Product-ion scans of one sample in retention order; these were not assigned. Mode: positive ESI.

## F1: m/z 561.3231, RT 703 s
264.268|20 282.283|20 287.162|18 310.303|28 500.387|17 502.422|17 515.314|20 559.378|26 559.515|20 561.323|100

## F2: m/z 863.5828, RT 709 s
276.161|16 311.110|18 312.119|21 360.157|17 453.325|12 751.497|12 761.651|12 859.607|21 861.569|20 863.583|100

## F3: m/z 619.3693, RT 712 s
255.235|21 273.188|21 331.945|24 351.216|20 413.968|26 435.249|20 477.994|31 540.005|20 574.356|20 619.363|100

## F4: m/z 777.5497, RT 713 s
217.193|14 265.071|16 285.097|18 452.286|13 505.354|15 576.505|14 665.419|18 775.535|49 775.610|20 777.546|100

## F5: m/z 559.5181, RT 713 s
87.046|12 115.968|14 238.144|12 336.324|14 353.354|17 378.219|12 473.134|13 473.294|12 515.312|31 559.518|100

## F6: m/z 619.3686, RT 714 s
186.970|24 229.142|25 230.142|25 235.142|23 290.920|25 509.276|25 540.002|51 592.382|23 617.533|30 619.365|100

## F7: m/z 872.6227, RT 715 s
323.121|22 324.122|15 420.218|14 504.314|13 526.320|13 591.401|14 729.533|13 853.027|13 870.606|60 872.625|100

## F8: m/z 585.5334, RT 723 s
304.997|6 308.300|9 314.210|8 325.323|13 325.379|6 327.231|7 353.356|7 408.139|7 414.329|6 585.535|100

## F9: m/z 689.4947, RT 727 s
150.069|8 151.040|8 239.096|7 276.159|10 465.244|16 549.488|8 577.371|41 578.377|20 686.418|8 689.496|100

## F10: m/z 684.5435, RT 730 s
149.060|20 221.056|24 222.050|18 231.087|17 239.058|100 240.072|17 242.075|22 264.262|21 313.126|24 314.129|25

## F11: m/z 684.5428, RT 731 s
79.114|15 149.060|24 165.062|16 221.045|20 222.054|16 239.056|100 240.061|23 257.063|31 313.132|20 430.104|19

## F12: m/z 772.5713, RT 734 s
81.071|16 137.100|15 164.008|17 283.177|23 391.284|40 605.550|16 645.549|21 661.458|20 768.546|15 772.569|100

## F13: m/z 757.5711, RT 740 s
167.058|12 184.076|38 221.089|13 299.061|14 341.015|11 415.034|12 429.085|11 645.451|11 647.454|11 757.567|100

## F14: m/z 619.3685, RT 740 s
323.110|23 329.974|21 355.847|19 403.197|22 455.997|40 477.996|37 558.015|19 587.674|21 616.593|23 619.368|100

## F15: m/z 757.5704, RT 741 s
184.074|12 221.091|8 281.050|8 299.067|7 300.059|7 355.070|6 356.074|7 543.376|7 647.449|8 757.571|100

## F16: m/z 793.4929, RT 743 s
161.064|20 279.098|26 507.305|32 625.968|19 675.616|22 747.505|22 789.545|51 790.563|60 791.570|100 793.494|79

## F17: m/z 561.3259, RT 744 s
161.094|18 300.253|15 302.994|15 345.332|15 469.331|18 515.321|27 558.993|15 559.379|34 559.519|47 561.329|100

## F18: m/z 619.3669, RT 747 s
112.060|18 163.154|20 338.258|24 455.192|17 457.983|25 540.011|40 560.498|19 616.465|20 617.477|19 619.365|100

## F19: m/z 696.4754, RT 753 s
87.042|11 110.908|10 204.141|10 259.122|11 473.294|11 560.507|100 561.504|61 562.504|13 693.507|22 694.626|12

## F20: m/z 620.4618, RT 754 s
455.216|12 540.019|14 560.503|100 560.577|11 561.506|42 561.562|12 562.517|15 573.349|27 617.482|16 618.595|21

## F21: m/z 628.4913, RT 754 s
273.127|5 518.350|7 560.505|100 560.597|5 560.835|6 561.506|42 562.509|14 585.555|6 625.303|4 626.564|6

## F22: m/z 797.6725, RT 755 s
260.168|100 261.172|12 262.171|7 560.504|24 561.513|8 713.982|6 748.778|6 793.494|12 793.564|9 794.497|11

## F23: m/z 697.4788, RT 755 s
88.050|16 109.140|15 420.263|16 541.829|16 543.496|16 560.505|100 561.509|47 562.510|25 694.633|17 695.632|29

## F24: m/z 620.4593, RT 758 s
106.968|23 133.087|23 137.029|23 393.963|22 416.039|24 540.008|23 558.520|28 560.500|100 561.505|23 617.486|28

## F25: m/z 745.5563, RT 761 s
109.108|16 184.072|33 239.243|15 347.189|15 492.348|15 560.503|17 603.528|25 633.428|16 686.581|16 745.549|100

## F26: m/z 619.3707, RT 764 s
285.193|16 291.230|17 335.312|17 353.946|16 395.955|16 505.365|21 558.982|19 617.383|22 617.478|19 619.371|100

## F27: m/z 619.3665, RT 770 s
47.066|36 135.099|39 191.957|32 288.940|49 455.987|34 515.340|40 573.365|38 617.583|34 617.615|40 619.363|100

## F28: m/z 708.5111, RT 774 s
495.264|80 495.351|15 551.328|93 552.329|39 607.391|100 608.393|56 608.499|17 609.399|19 663.454|87 664.461|31

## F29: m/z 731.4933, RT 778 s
184.073|4 593.827|4 685.431|15 686.437|83 687.441|100 688.442|27 689.451|5 690.448|4 727.450|4 729.472|3

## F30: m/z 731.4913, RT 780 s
184.076|6 551.318|4 660.583|4 685.442|9 686.442|100 687.444|77 688.444|23 689.448|10 690.247|3 727.467|3

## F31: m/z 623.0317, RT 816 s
311.947|13 415.976|15 440.972|11 455.987|24 475.993|14 477.992|42 511.728|10 540.005|94 558.018|31 623.033|100

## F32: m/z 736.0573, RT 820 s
115.037|29 155.118|14 465.185|16 483.148|16 539.553|20 572.911|15 582.011|15 624.470|14 643.661|15 644.015|100

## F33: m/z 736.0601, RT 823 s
223.959|14 269.942|14 294.982|13 482.917|14 562.595|14 568.817|13 585.801|16 588.739|14 622.035|18 644.008|100

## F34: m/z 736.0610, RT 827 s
115.037|18 136.076|13 264.974|18 320.851|14 484.131|16 507.290|21 535.092|15 578.323|14 644.010|100 645.014|14

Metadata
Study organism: Homo sapiens
Acquired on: maXis
Preparation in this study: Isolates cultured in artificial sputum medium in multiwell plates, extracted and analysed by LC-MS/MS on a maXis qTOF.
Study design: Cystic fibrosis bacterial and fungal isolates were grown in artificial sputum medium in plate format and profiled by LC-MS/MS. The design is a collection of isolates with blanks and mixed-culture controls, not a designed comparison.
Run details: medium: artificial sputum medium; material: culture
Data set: CF Strains ASM Media
Keywords: Cystic Fibrosis, isolates, pathogen
MassIVE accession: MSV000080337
